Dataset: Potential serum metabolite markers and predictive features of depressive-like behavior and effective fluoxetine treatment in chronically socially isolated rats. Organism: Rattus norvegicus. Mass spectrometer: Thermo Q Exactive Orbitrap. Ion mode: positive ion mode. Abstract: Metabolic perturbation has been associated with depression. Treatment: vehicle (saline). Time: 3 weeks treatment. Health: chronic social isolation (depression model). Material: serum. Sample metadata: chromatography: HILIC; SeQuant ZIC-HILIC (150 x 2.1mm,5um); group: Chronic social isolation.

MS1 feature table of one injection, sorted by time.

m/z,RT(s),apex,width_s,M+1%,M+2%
83.0550,10,5.6e4,20,-,-
83.0575,13,3.7e5,18,-,-
105.0421,13,2.8e5,46,-,-
64.0159,21,2.3e5,28,3,-
130.0863,24,3.0e5,25,-,-
118.0860,35,6.6e5,14,-,-
98.0599,35,2.4e5,32,-,-
211.1324,42,5.8e5,18,-,-
104.1068,46,9.8e5,32,-,-
81.0473,46,3.7e4,21,-,-
319.2257,56,1.4e6,10,-,-
671.5741,56,1.3e6,10,-,-
317.2100,56,1.1e6,10,-,-
706.6106,56,9.6e5,13,-,-
848.7664,56,9.0e5,13,61,27
335.2206,56,8.0e5,10,-,-
846.7510,56,8.0e5,13,55,-
898.7816,56,7.3e5,13,53,-
896.7672,56,6.7e5,13,47,-
299.1995,56,5.2e5,10,-,-
117.0695,56,4.8e5,13,-,-
152.0702,56,4.8e5,20,-,-
165.0907,56,4.5e5,13,-,-
121.1009,56,4.3e5,17,-,-
870.7509,56,4.2e5,13,-,-
135.1165,56,3.9e5,13,-,-
333.2048,56,3.9e5,10,-,-
351.2155,56,3.2e5,10,-,-
132.0805,56,2.9e5,10,-,-
133.1009,56,2.6e5,10,-,-
282.2783,56,2.6e5,13,-,-
129.0695,56,2.5e5,13,-,-
171.1375,56,1.0e5,23,-,-
183.1011,59,1.5e6,13,-,-
211.1323,59,5.7e5,23,-,-
171.1487,59,4.5e5,17,-,-
251.1845,59,4.0e5,17,-,-
614.4815,59,3.5e5,16,-,-
123.0802,59,2.7e5,13,-,-
235.1684,59,2.3e5,13,-,-
328.3198,59,1.8e5,27,-,-
151.1114,59,1.8e5,13,-,-
83.0643,59,1.7e5,27,-,-
194.1172,59,1.6e5,20,-,-
169.0852,59,1.6e5,20,-,-
219.1738,59,1.5e5,20,-,-
200.1640,59,1.3e5,23,-,-
391.2833,59,8.1e4,27,-,-
60.0445,62,1.5e6,13,-,-
61.0398,62,1.5e6,13,-,-
283.1741,62,1.3e6,10,-,-
84.0572,62,1.1e6,23,-,-
114.0911,62,9.1e5,16,-,-
528.4089,62,5.9e5,13,-,-
600.4667,62,5.7e5,17,-,-
627.5329,62,4.8e5,16,-,-
226.1432,62,4.6e5,10,-,-
139.1114,62,4.0e5,13,-,-
102.0659,62,2.6e5,23,-,-
67.0417,62,2.2e5,66,-,-
101.0707,62,2.2e5,20,-,-
89.0593,62,1.9e5,10,-,-
128.1066,62,1.6e5,23,-,-
144.0804,62,1.5e5,20,-,-
599.5022,62,1.5e5,20,-,-
196.1326,62,1.1e5,10,-,-
74.0599,66,1.5e6,20,-,-
151.0961,66,7.0e5,20,-,-
195.0567,66,4.6e5,27,-,-
206.1170,66,2.6e5,13,-,-
156.0805,66,1.5e5,21,-,-
83.0524,66,9.2e4,20,-,-
163.0304,69,1.6e6,14,-,-
141.0695,69,1.6e6,17,13,-
179.0253,69,1.5e6,14,13,27
208.1326,69,9.6e5,10,-,-
104.1067,69,8.5e5,17,-,-
128.0617,69,5.4e5,14,-,-
136.1118,69,4.7e5,10,-,-
115.0540,69,4.3e5,14,-,-
168.0803,69,4.0e5,10,-,-
182.0959,69,3.0e5,14,-,-
137.0706,69,3.0e5,14,-,-
187.0304,69,2.9e5,21,-,-
162.0226,69,2.8e5,14,-,-
241.0756,69,2.1e5,10,-,-
149.0148,69,1.8e5,31,-,-
370.3667,69,1.6e5,14,-,-
171.0755,69,1.5e5,17,-,-
195.0382,69,8.0e4,24,-,-
108.0805,69,6.7e4,21,-,-
202.1220,69,3.7e4,17,-,-
88.0391,72,4.4e5,86,-,-
216.1013,72,2.2e5,14,-,-
150.0910,72,1.9e5,17,-,-
177.1019,76,3.1e5,18,-,-
151.0862,76,2.8e5,14,-,-
111.0550,76,2.0e5,14,-,-
205.0967,76,1.4e5,11,-,-
141.0655,76,1.1e5,11,-,-
158.0960,76,9.3e4,17,-,-
130.0609,76,5.6e4,17,-,-
139.0498,76,3.9e4,24,-,-
335.2206,79,2.3e5,21,-,-
155.0699,79,2.2e5,14,-,-
71.0126,79,2.8e4,21,-,-
207.0381,83,1.6e6,14,16,-
142.0775,83,1.6e6,14,-,-
210.1121,83,1.5e6,14,-,-
179.0254,83,1.5e6,14,-,-
141.0696,83,1.1e6,14,-,-
128.0618,83,8.1e5,14,-,-
165.0276,83,5.6e5,14,-,-
181.0411,83,5.4e5,14,-,-
168.0804,83,4.6e5,14,-,-
241.0763,83,4.4e5,10,-,-
165.1019,83,3.9e5,17,-,-
181.0225,83,3.7e5,14,-,-
60.0186,83,3.4e5,17,-,-
170.0722,83,3.3e5,14,-,-
166.0859,83,3.1e5,20,-,-
193.0414,83,3.0e5,23,-,-
169.0644,83,3.0e5,14,-,-
242.0621,83,2.4e5,30,-,-
137.0141,83,2.4e5,24,-,-
183.0382,83,1.8e5,24,-,-
242.0650,83,1.8e5,30,-,-
60.5178,83,1.2e5,34,-,-
202.1433,83,1.1e5,14,-,-
139.0306,83,1.1e5,31,-,-
180.0383,83,9.6e4,24,-,-
223.0627,83,7.7e4,34,-,-
196.0601,83,7.4e4,21,-,-
264.0774,83,6.9e4,21,-,-
155.1175,83,6.3e4,34,-,-
151.0962,86,1.5e6,14,6,-
212.1488,86,1.1e6,17,-,-
238.0624,86,1.1e6,14,-,-
140.1067,86,1.0e6,17,-,-
168.1227,86,9.3e5,10,-,-
239.1385,86,5.9e5,10,-,-
184.0964,86,4.5e5,10,-,-
563.2636,86,3.8e5,13,-,-
173.0780,86,1.9e5,21,-,-
120.0805,86,1.6e5,20,-,-
133.0856,86,1.1e5,10,-,-
158.1172,86,1.0e5,23,-,-
162.0909,86,9.8e4,34,-,-
89.0594,86,9.2e4,14,-,-
116.1067,86,7.1e4,50,-,-
131.0893,86,3.2e4,17,-,-
297.1436,90,7.2e5,10,-,-
83.0574,90,4.8e5,23,-,-
226.1430,90,3.3e5,13,-,-
161.0705,90,1.8e5,27,-,-
103.9549,90,1.3e5,53,-,-
237.1228,90,1.1e5,20,-,-
83.0509,90,8.5e4,27,-,-
105.9531,90,5.1e4,23,-,-
60.0445,93,1.5e6,13,-,-
201.1017,93,1.4e6,16,-,-
174.0545,93,1.3e6,13,-,-
89.0707,93,1.0e6,10,-,-
186.1119,93,7.3e5,13,-,-
285.0748,93,7.1e5,13,-,-
119.0601,93,7.1e5,16,-,-
158.0808,93,6.9e5,13,-,-
61.0397,93,6.7e5,55,-,-
130.0648,93,6.1e5,16,-,-
202.0856,93,5.9e5,13,-,-
196.0963,93,5.8e5,13,-,-
146.0808,93,5.7e5,13,-,-
172.0963,93,4.1e5,13,-,-
152.0702,93,3.8e5,13,-,-
159.0912,93,3.5e5,10,-,-
101.0707,93,2.9e5,23,-,-
299.1377,93,2.6e5,13,-,-
144.1016,93,2.5e5,13,-,-
155.0811,93,2.3e5,13,-,-
212.1276,93,2.3e5,13,-,-
206.1168,93,2.2e5,17,-,-
125.0706,93,2.2e5,16,-,-
198.1120,93,2.1e5,16,-,-
143.0810,93,2.1e5,23,-,-
255.1120,93,2.1e5,13,-,-
160.0965,93,1.9e5,16,-,-
181.0967,93,1.8e5,26,-,-
244.1533,93,1.8e5,16,-,-
142.0859,93,1.8e5,16,-,-
112.0754,93,1.6e5,13,-,-
77.0381,93,1.6e5,20,-,-
136.0753,93,1.5e5,23,-,-
140.0702,93,1.5e5,16,-,-
80.0494,93,1.5e5,13,-,-
216.1224,93,1.3e5,13,-,-
79.0413,93,1.2e5,16,-,-
367.3360,93,1.2e5,16,-,-
83.0684,93,1.2e5,20,-,-
132.0804,93,1.1e5,20,-,-
125.0958,93,1.0e5,20,-,-
